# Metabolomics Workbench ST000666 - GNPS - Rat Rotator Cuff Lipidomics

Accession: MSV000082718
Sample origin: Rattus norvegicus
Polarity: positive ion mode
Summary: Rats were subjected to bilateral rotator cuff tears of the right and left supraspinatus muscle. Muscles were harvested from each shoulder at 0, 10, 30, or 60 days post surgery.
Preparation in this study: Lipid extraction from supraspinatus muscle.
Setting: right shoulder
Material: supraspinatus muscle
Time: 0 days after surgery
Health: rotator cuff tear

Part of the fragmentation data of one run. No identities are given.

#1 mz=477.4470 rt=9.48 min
{[149.1306 6.5],[181.0855 8.4],[197.0814 53.8],[199.0760 6.0],[205.0837 5.8],[219.0545 5.1],[223.0965 6.5],[237.1260 6.0],[299.1615 6.4],[299.1825 5.7],[321.1849 8.4],[353.2445 9.1],[367.2307 10.0],[373.2348 10.3],[381.2415 16.4],[387.2495 9.1],[387.2679 5.1],[395.0784 5.8],[395.3657 14.9],[399.2534 100.0],[399.2803 7.7],[477.4482 63.4]}

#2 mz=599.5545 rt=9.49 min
{[149.1320 6.0],[161.1312 4.5],[163.1496 10.2],[177.1610 8.1],[187.1490 3.7],[189.1654 5.8],[197.0812 15.8],[203.1784 4.1],[243.2074 4.5],[327.3071 4.5],[395.0716 4.3],[395.3690 8.2],[399.2516 32.1],[449.4137 4.6],[477.4473 20.6],[503.4493 6.4],[507.3464 25.9],[517.4765 4.1],[545.3716 5.0],[545.4618 18.5],[545.5107 100.0],[599.5538 89.7]}

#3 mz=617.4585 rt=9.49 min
{[197.0811 11.9],[203.1781 3.8],[263.2355 3.1],[399.2545 9.6],[475.4362 5.7],[477.4514 13.4],[507.3492 8.0],[545.3900 7.3],[545.4557 5.1],[545.5114 27.5],[599.4445 4.6],[599.5038 100.0],[599.5563 45.7],[617.4604 31.4]}

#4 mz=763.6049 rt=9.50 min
{[184.0729 11.2],[185.0778 4.2],[197.0822 12.9],[381.2472 2.9],[399.2475 3.0],[477.4486 3.8],[481.4180 3.8],[507.3534 8.7],[545.5033 10.8],[545.5233 4.0],[558.1740 3.1],[599.4551 3.0],[599.5027 47.5],[599.5507 20.4],[617.1837 17.5],[617.4537 14.8],[617.5157 79.5],[727.5698 52.5],[727.6284 5.5],[727.6651 3.4],[727.6925 5.3],[763.6051 100.0]}

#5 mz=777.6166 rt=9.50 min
{[184.0735 3.4],[197.0809 2.6],[399.2534 3.2],[545.4991 3.3],[545.5271 3.4],[548.4848 3.4],[576.5090 4.0],[599.5057 14.6],[599.5513 7.6],[617.1740 3.4],[617.4654 6.3],[617.5142 28.7],[636.5342 3.0],[727.5695 14.4],[727.6404 2.7],[745.5950 3.0],[759.5648 4.1],[759.7383 2.7],[763.6021 59.1],[763.6579 7.4],[763.7272 2.4],[777.6157 100.0]}

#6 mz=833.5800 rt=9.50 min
{[184.0725 3.9],[386.2817 4.2],[599.5059 10.4],[599.5536 5.9],[617.4540 3.6],[617.5132 15.5],[727.5469 3.4],[727.5742 10.4],[763.6076 41.1],[763.6658 4.4],[777.5025 3.0],[777.6223 100.0],[777.6965 10.4]}

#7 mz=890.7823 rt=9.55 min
{[279.2322 1.3],[545.4573 4.8],[569.4564 3.7],[571.4697 4.2],[572.4742 1.4],[573.4827 1.5],[575.5030 5.0],[577.5197 20.5],[589.4838 1.6],[591.4987 21.1],[593.4576 1.7],[593.5104 2.6],[599.5031 1.9],[617.5148 32.7],[621.4880 1.1],[623.5051 1.6],[845.6682 2.5],[852.7062 1.9],[855.7491 1.8],[869.7299 25.0],[873.7578 21.7],[890.7746 100.0]}

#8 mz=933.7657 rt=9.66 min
{[59.0637 5.0],[848.6827 2.8],[897.6926 10.5],[905.6458 0.7],[905.7748 14.6],[933.7719 100.0]}

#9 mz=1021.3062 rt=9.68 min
{[299.0621 5.0],[355.0719 6.2],[429.0889 8.7],[503.1080 6.8],[602.5940 3.5],[848.6832 4.2],[897.7036 3.9],[933.6820 6.4],[933.7723 100.0],[979.8019 6.4],[979.8494 5.0],[980.2794 75.2],[1021.3083 55.6]}

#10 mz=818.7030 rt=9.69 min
{[517.4250 3.9],[519.4390 19.3],[520.4435 6.7],[521.4498 9.7],[543.4427 5.0],[544.4418 2.5],[545.4540 6.0],[547.4694 9.1],[548.4716 2.5],[549.4800 4.5],[571.4738 7.2],[573.4827 7.4],[575.5002 13.7],[576.5057 5.3],[577.5110 9.7],[599.5054 6.3],[601.5161 8.8],[603.5259 3.5],[799.6854 4.8],[801.6873 6.4],[816.7081 36.7],[818.7144 100.0]}

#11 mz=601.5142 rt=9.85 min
{[519.4409 13.7],[599.5038 95.3],[601.5175 100.0]}

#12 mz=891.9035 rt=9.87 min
{[547.4730 17.8],[573.4843 6.4],[599.5019 12.6],[859.7507 100.0]}

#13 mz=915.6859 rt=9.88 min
{[547.4692 7.0],[573.4868 2.3],[599.5021 3.7],[849.7046 1.8],[859.7476 48.5],[891.6994 20.8],[891.8002 1.5],[915.6891 100.0]}

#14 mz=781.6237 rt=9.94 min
{[195.0353 38.6],[197.0804 7.3],[268.9480 3.7],[310.9971 7.8],[329.0087 17.7],[353.0473 4.3],[371.0540 100.0],[524.4703 3.1],[545.4517 4.4],[547.4719 73.5],[565.0833 5.1]}

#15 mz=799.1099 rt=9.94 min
{[195.0358 15.5],[197.0802 14.2],[217.0169 56.2],[268.9524 6.7],[310.9948 7.1],[329.0078 18.2],[353.0442 6.4],[371.0535 100.0],[411.0450 72.6],[509.4457 9.1],[523.4813 7.3],[545.4505 6.8],[547.4732 92.1],[565.0915 6.3],[587.0502 18.6],[605.0754 20.9],[781.0692 8.3],[781.5544 13.9],[781.6120 85.7],[781.7144 35.0],[781.7825 12.2],[799.1064 7.8]}

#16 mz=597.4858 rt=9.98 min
{[263.2367 1.4],[573.4875 28.2],[575.5032 46.9],[597.4875 100.0]}

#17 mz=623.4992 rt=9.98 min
{[573.4865 12.9],[575.5020 25.2],[597.4886 100.0],[623.5053 18.2]}

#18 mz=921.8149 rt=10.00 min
{[269.2257 4.6],[287.2375 6.5],[337.2755 11.4],[338.2774 5.7],[574.4917 6.5],[575.5035 13.0],[576.5076 18.2],[599.5035 59.9],[600.5070 98.6],[601.5200 19.1],[602.5228 35.3],[611.5041 4.5],[621.4860 13.4],[622.4907 15.2],[623.5036 27.6],[624.5083 56.4],[626.5221 7.0],[648.5042 8.1],[901.7288 100.0],[904.7505 61.8],[908.7742 28.7],[918.8617 4.7]}

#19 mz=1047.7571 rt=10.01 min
{[195.0355 14.5],[599.5024 7.8],[649.5193 9.8],[929.7644 5.1],[937.7943 5.2],[946.7833 43.0],[951.7442 100.0],[1047.7518 4.6]}

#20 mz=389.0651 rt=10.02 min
{[116.9685 15.3],[195.0359 100.0],[371.0547 21.3],[389.0645 5.4]}

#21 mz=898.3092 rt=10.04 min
{[263.2376 4.4],[337.2740 3.4],[597.4888 15.2],[598.4915 31.8],[599.5021 74.6],[600.5053 100.0],[601.5197 21.5],[602.5213 34.8],[862.7377 7.1],[880.7471 58.1]}

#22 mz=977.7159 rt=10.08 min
{[585.4861 16.2],[587.5036 100.0],[589.5164 9.0],[597.4872 5.3],[599.5031 58.1],[601.5186 15.1],[867.7416 15.5],[884.7714 11.9]}

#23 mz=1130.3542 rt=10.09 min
{[221.0831 4.4],[281.0517 4.5],[295.1022 3.2],[299.0618 5.2],[355.0706 22.8],[356.0708 5.5],[357.0674 4.3],[359.0281 3.5],[429.0893 22.6],[430.0895 6.6],[431.0874 5.9],[503.1091 6.5],[977.7570 13.6],[1111.2917 4.0],[1113.2922 5.2],[1128.3177 100.0]}

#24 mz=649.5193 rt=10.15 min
{[337.2726 7.1],[575.5021 100.0],[578.5224 63.8],[623.4998 70.2],[649.5184 44.5]}

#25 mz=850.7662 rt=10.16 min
{[261.2224 5.1],[499.4494 5.5],[549.4828 3.3],[551.4998 17.7],[552.5048 3.3],[573.4886 31.6],[575.5051 36.9],[576.5038 6.1],[577.5141 5.9],[578.5187 26.9],[579.5332 4.7],[623.5026 25.5],[649.5216 29.9],[811.7083 10.6],[829.7318 100.0],[850.7641 32.5]}

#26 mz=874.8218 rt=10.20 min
{[263.2369 4.3],[264.2406 3.4],[573.4871 4.6],[574.4915 13.1],[575.5015 50.7],[576.5060 100.0],[577.5089 99.0],[578.5226 9.6],[579.5262 9.6],[599.5038 22.8],[600.5070 72.5],[601.5101 82.2],[602.5226 6.1],[603.5266 7.1],[839.7412 7.3],[856.7489 4.8],[857.7515 65.3],[872.0093 4.8]}

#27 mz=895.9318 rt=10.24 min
{[587.5030 39.1],[589.5190 100.0],[599.5033 42.5],[601.5191 40.8],[869.7565 13.8],[886.7874 33.1]}

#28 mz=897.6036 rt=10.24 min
{[239.2369 3.1],[293.2260 4.8],[311.2371 8.4],[312.2403 4.4],[313.2734 5.5],[551.5037 74.8],[552.5068 100.0],[575.5046 5.3],[576.5057 10.0],[587.5031 6.1],[589.5148 19.3],[599.5032 20.0],[600.5061 18.4],[601.5177 9.2],[623.5023 34.9],[624.5064 65.5],[880.7496 31.4],[886.7873 8.3],[894.9351 4.4],[895.7351 9.6]}

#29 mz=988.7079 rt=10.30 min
{[601.5174 3.3],[603.5366 14.8],[647.4983 3.8],[649.5242 5.4],[903.7446 3.2],[948.8058 19.4],[965.8312 100.0],[988.7191 5.1]}

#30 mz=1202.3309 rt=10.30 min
{[355.0682 3.1],[429.0922 3.2],[603.5355 16.3],[903.7473 17.0],[948.8024 20.5],[965.8288 100.0],[988.7167 12.7],[988.8315 3.0],[1202.3345 42.3]}
